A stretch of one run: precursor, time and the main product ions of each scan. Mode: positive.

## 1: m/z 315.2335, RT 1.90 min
MZ	135.001	149.064	153.915	162.849	166.906	169.119	173.992	214.929	218.120	231.914	232.857	242.923	251.125	261.063	270.207	272.916	273.890	291.905	295.931	313.208
INTENSITY	0.30	0.29	0.36	0.25	0.37	0.25	0.46	0.38	0.33	0.38	0.26	0.40	0.36	0.32	0.28	0.33	0.28	0.28	0.28	1.00

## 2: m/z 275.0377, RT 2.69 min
MZ	50.040	108.003	122.139	123.018	126.091	154.974	156.977	160.131	163.078	172.174	174.174	174.216	178.015	180.039	185.148	194.995	233.937	234.946	244.051	256.108	273.098	273.169
INTENSITY	0.36	0.41	0.41	0.95	0.37	0.34	0.45	0.60	0.37	0.34	0.36	0.34	0.34	0.46	0.40	0.40	0.38	0.34	0.34	0.35	0.34	1.00

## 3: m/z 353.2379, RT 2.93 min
MZ	130.909	160.136	161.136	165.061	190.086	214.213	219.112	225.058	229.066	237.779	238.082	245.156	267.107	283.122	285.094	291.119	299.111	307.054	308.191	309.153	351.179	351.218
INTENSITY	0.27	0.38	0.29	0.25	0.22	0.31	0.23	0.23	0.22	0.40	0.22	0.29	0.31	0.22	0.27	0.23	0.25	0.32	0.23	0.27	0.24	1.00

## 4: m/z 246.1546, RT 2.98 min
MZ	88.955	139.008	145.054	158.062	159.069	162.057	172.076	173.082	181.063	183.107	184.074	185.021	185.085	186.092	201.082	207.140	208.169	217.135	219.033	228.200	233.065	244.151
INTENSITY	0.28	0.31	0.27	0.51	1.00	0.53	0.51	0.52	0.29	0.37	0.63	0.29	0.31	0.66	0.31	0.26	0.39	0.32	0.29	0.26	0.25	0.57

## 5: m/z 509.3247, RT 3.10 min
MZ	145.016	198.030	228.122	235.083	250.176	254.147	256.175	264.138	266.151	267.153	279.076	314.222	316.154	320.218	345.228	359.257	396.438	428.861	468.124	468.348	506.329	509.318
INTENSITY	0.09	0.06	0.06	0.07	0.11	0.06	0.07	0.06	1.00	0.16	0.07	0.08	0.07	0.07	0.07	0.07	0.06	0.09	0.07	0.08	0.06	0.08

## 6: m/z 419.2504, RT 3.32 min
MZ	119.047	127.045	218.106	247.238	257.115	274.959	287.010	289.006	289.980	290.013	291.017	292.006	293.006	293.129	331.999	333.993	335.004	347.883	365.218	377.969	394.021	415.881
INTENSITY	0.20	0.21	0.20	0.26	0.19	0.26	0.24	1.00	0.23	0.20	0.24	0.23	0.20	0.22	0.25	0.56	0.23	0.25	0.21	0.25	0.24	0.24

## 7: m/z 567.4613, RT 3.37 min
MZ	198.997	208.770	211.096	211.883	266.948	278.155	278.225	280.171	281.090	281.137	283.162	284.188	288.294	296.943	310.271	310.701	311.274	322.936	500.990	507.666	544.815	557.676
INTENSITY	0.08	0.08	0.06	0.07	0.07	0.06	0.07	0.21	0.06	0.07	0.08	0.07	0.07	0.06	1.00	0.08	0.17	0.07	0.07	0.06	0.08	0.06

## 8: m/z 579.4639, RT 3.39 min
MZ	144.061	247.795	261.173	290.148	290.210	291.197	292.170	293.160	293.207	295.152	309.880	310.271	311.271	312.277	335.144	388.471	410.159	460.009	508.209	523.246	547.326	565.257
INTENSITY	0.07	0.06	0.06	0.06	0.07	0.07	0.12	0.06	0.06	0.06	0.06	1.00	0.26	0.08	0.06	0.07	0.06	0.07	0.06	0.06	0.06	0.07

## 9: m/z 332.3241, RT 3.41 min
MZ	102.091	113.058	150.118	158.088	173.079	175.063	188.069	198.091	199.096	215.931	226.249	233.937	249.829	264.130	270.279	284.842	290.135	292.167	312.198	329.224	330.205	330.295
INTENSITY	0.34	0.18	0.18	0.17	0.16	0.19	0.17	0.16	0.16	0.16	0.17	0.20	0.17	0.21	1.00	0.16	0.16	0.26	0.26	0.17	0.80	0.16

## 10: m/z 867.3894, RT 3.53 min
MZ	249.188	276.976	306.295	361.774	401.989	404.962	437.190	452.264	452.810	453.165	454.173	455.169	456.171	560.868	575.915	591.142	593.461	650.844	684.408	697.878	728.414	776.970
INTENSITY	0.04	0.04	0.04	0.04	0.04	0.04	0.06	0.04	0.04	1.00	0.32	0.12	0.07	0.04	0.04	0.04	0.04	0.05	0.04	0.04	0.04	0.05

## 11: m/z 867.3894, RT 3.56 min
MZ	155.905	213.032	262.948	361.134	364.124	419.330	423.455	437.189	441.303	451.993	453.164	453.275	454.172	455.166	456.159	572.787	573.859	604.951	645.843	761.803	785.652	828.541
INTENSITY	0.05	0.04	0.04	0.04	0.03	0.04	0.04	0.03	0.03	0.04	1.00	0.03	0.22	0.11	0.06	0.04	0.05	0.03	0.04	0.04	0.03	0.04

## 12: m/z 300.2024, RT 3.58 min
MZ	107.085	120.044	130.064	132.045	146.058	150.092	159.069	160.075	172.081	174.053	175.064	176.078	188.068	194.104	239.229	241.147	253.260	257.244	282.275	283.240	285.266	297.202
INTENSITY	0.68	0.54	0.54	0.57	0.65	0.62	1.00	0.70	0.68	0.56	0.87	0.54	0.58	0.61	0.68	0.57	0.71	0.57	0.56	0.67	0.63	0.56

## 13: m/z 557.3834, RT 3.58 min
MZ	118.068	132.043	182.098	185.083	196.900	199.919	218.265	225.058	263.103	269.176	270.185	271.190	272.200	273.206	284.203	286.181	286.271	287.148	287.185	288.194	289.197	292.166
INTENSITY	0.04	0.05	0.05	0.09	0.05	0.06	0.05	0.04	0.05	0.04	0.44	0.15	0.78	0.15	0.08	1.00	0.05	0.05	0.16	0.39	0.20	0.05

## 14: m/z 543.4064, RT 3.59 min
MZ	270.185	271.187	272.200	273.204	437.191
INTENSITY	0.54	0.18	1.00	0.19	0.04

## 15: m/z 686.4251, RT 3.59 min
MZ	239.984	270.185	271.188	272.201	273.205	274.179	274.208	437.193	438.188	651.305
INTENSITY	0.03	0.58	0.20	1.00	0.21	0.04	0.08	0.05	0.03	0.03

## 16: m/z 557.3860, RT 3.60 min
MZ	105.945	145.050	155.994	198.092	198.142	205.075	263.898	270.184	271.188	272.202	273.205	274.214	283.330	284.203	286.180	287.182	288.195	288.287	289.201	292.168	332.976	437.187
INTENSITY	0.06	0.05	0.05	0.04	0.05	0.06	0.05	0.59	0.20	0.78	0.07	0.05	0.04	0.06	1.00	0.27	0.54	0.05	0.17	0.05	0.05	0.07

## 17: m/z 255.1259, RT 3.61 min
MZ	105.029	111.005	135.081	141.087	146.067	174.063	175.060	178.064	186.054	188.072	195.137	195.905	196.984	202.083	204.011	215.061	227.095	229.865	238.136	247.276	253.146	253.217
INTENSITY	0.16	0.18	0.14	0.19	0.17	0.15	0.26	0.22	1.00	0.14	0.20	0.13	0.15	0.28	0.13	0.20	0.14	0.18	0.14	0.17	0.14	0.20

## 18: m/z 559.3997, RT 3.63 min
MZ	197.826	232.953	260.113	270.185	270.281	271.188	272.201	273.202	273.848	278.909	284.199	286.179	287.184	288.194	289.199	292.165	294.184	306.190	321.012	401.322	418.996	445.195
INTENSITY	0.05	0.06	0.05	0.41	0.05	0.16	1.00	0.26	0.05	0.05	0.05	0.43	0.15	0.64	0.18	0.17	0.12	0.05	0.04	0.06	0.06	0.04

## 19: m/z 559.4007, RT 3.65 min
MZ	104.942	165.186	229.992	270.185	271.187	272.200	273.202	274.202	284.206	286.179	287.184	288.195	289.197	291.211	292.094	292.166	294.181	437.200	438.192	439.182	453.364	557.000
INTENSITY	0.05	0.05	0.05	0.51	0.05	1.00	0.26	0.05	0.06	0.10	0.10	0.81	0.24	0.07	0.05	0.11	0.06	0.06	0.08	0.06	0.05	0.05

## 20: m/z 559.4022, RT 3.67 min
MZ	184.074	238.098	249.191	270.185	271.189	272.200	273.203	284.201	286.179	287.285	288.146	288.196	289.199	292.162	293.208	294.185	316.317	319.086	353.140	360.899	434.180	510.005
INTENSITY	0.07	0.07	0.07	0.57	0.07	0.86	0.20	0.11	0.18	0.06	0.07	1.00	0.15	0.07	0.10	0.22	0.06	0.06	0.06	0.06	0.07	0.06

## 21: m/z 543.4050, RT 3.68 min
MZ	270.185	271.188	272.201	273.204	437.192
INTENSITY	0.36	0.10	1.00	0.25	0.03

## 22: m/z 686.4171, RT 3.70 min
MZ	175.094	228.245	270.186	271.186	272.201	273.205	274.199	438.204
INTENSITY	0.03	0.03	0.56	0.11	1.00	0.29	0.05	0.05

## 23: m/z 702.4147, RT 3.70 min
MZ	139.917	146.859	177.014	255.048	284.197	286.179	287.191	288.196	288.301	289.199	290.196	291.194	334.073	396.885	437.192	438.194	455.845	527.648	541.690	609.848	643.094	665.631
INTENSITY	0.07	0.08	0.08	0.07	0.13	0.15	0.12	0.84	0.09	0.22	0.11	0.08	0.08	0.09	1.00	0.18	0.08	0.08	0.09	0.08	0.09	0.08

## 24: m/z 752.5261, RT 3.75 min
MZ	134.023	161.147	234.997	337.234	338.249	339.302	419.671	437.090	437.192	438.195	439.204	483.460	559.029	577.944	589.553	744.458
INTENSITY	0.04	0.03	0.04	0.09	0.04	0.03	0.04	0.03	1.00	0.32	0.14	0.03	0.03	0.03	0.03	0.03

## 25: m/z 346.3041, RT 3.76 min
MZ	87.043	123.079	159.068	160.066	160.103	169.187	212.065	234.927	240.230	249.175	250.045	260.084	261.021	274.223	298.264	298.917	308.159	315.121	316.882	326.198	328.205	344.211
INTENSITY	0.65	0.53	0.55	0.64	0.56	0.55	0.54	0.55	0.63	0.59	0.62	0.62	0.60	0.55	1.00	0.55	0.54	0.65	0.59	0.60	0.65	0.56

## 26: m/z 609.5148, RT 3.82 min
MZ	106.938	261.034	279.074	290.178	292.172	294.185	295.190	308.039	309.186	316.314	320.140	338.241	338.302	339.302	340.301	348.985	349.024	367.040	384.967	404.787	437.194	544.181
INTENSITY	0.08	0.08	0.07	0.07	0.07	0.27	0.07	0.07	0.07	0.07	0.07	0.07	1.00	0.45	0.08	0.07	0.09	0.10	0.07	0.08	0.18	0.08

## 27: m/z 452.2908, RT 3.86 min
MZ	55.062	58.038	111.076	135.115	198.057	280.257	281.262	294.898	298.929	310.208	311.258	312.264	314.206	318.857	320.882	370.953	375.979	384.386	393.206	414.257	436.294	449.290
INTENSITY	0.07	0.08	0.08	0.09	0.08	0.07	0.08	0.09	0.09	0.08	1.00	0.13	0.08	0.08	0.08	0.08	0.08	0.09	0.08	0.09	0.08	0.09

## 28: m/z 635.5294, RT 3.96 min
MZ	122.982	175.059	230.114	238.831	246.939	254.866	259.153	260.161	267.210	274.842	276.931	277.938	294.932	320.196	320.273	321.194	338.304	339.303	361.287	415.112	490.233	532.992
INTENSITY	0.07	0.09	0.08	0.06	0.08	0.07	0.06	0.10	0.06	0.07	0.15	0.12	0.07	0.27	0.07	0.10	1.00	0.35	0.07	0.08	0.09	0.08

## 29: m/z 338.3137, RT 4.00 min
MZ	99.079	167.083	173.001	174.055	186.060	212.932	225.020	225.050	280.258	297.154	297.912	304.911	309.781	326.182	334.114	336.196	336.278
INTENSITY	0.34	0.50	0.48	0.33	0.41	0.32	0.32	0.32	0.38	0.32	0.41	0.36	0.41	0.32	0.39	1.00	0.32

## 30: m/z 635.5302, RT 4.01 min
MZ	135.006	170.792	187.057	202.019	260.163	276.933	286.990	289.013	293.932	294.942	318.186	320.195	321.196	333.998	338.301	339.308	341.270	433.137	436.755	482.728	537.077	633.156
INTENSITY	0.08	0.07	0.08	0.07	0.21	0.23	0.07	0.12	0.06	0.09	0.12	0.18	0.09	0.06	1.00	0.25	0.06	0.07	0.07	0.06	0.10	0.07

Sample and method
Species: Pseudomonas
Instrument: maXis
Preparation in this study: Bacterial cultures extracted with ethyl acetate or methanol; LC-MS on a maXis qTOF.
Extract: ethyl acetate
Dataset: Pseudomonas Isolates HumanLung CF
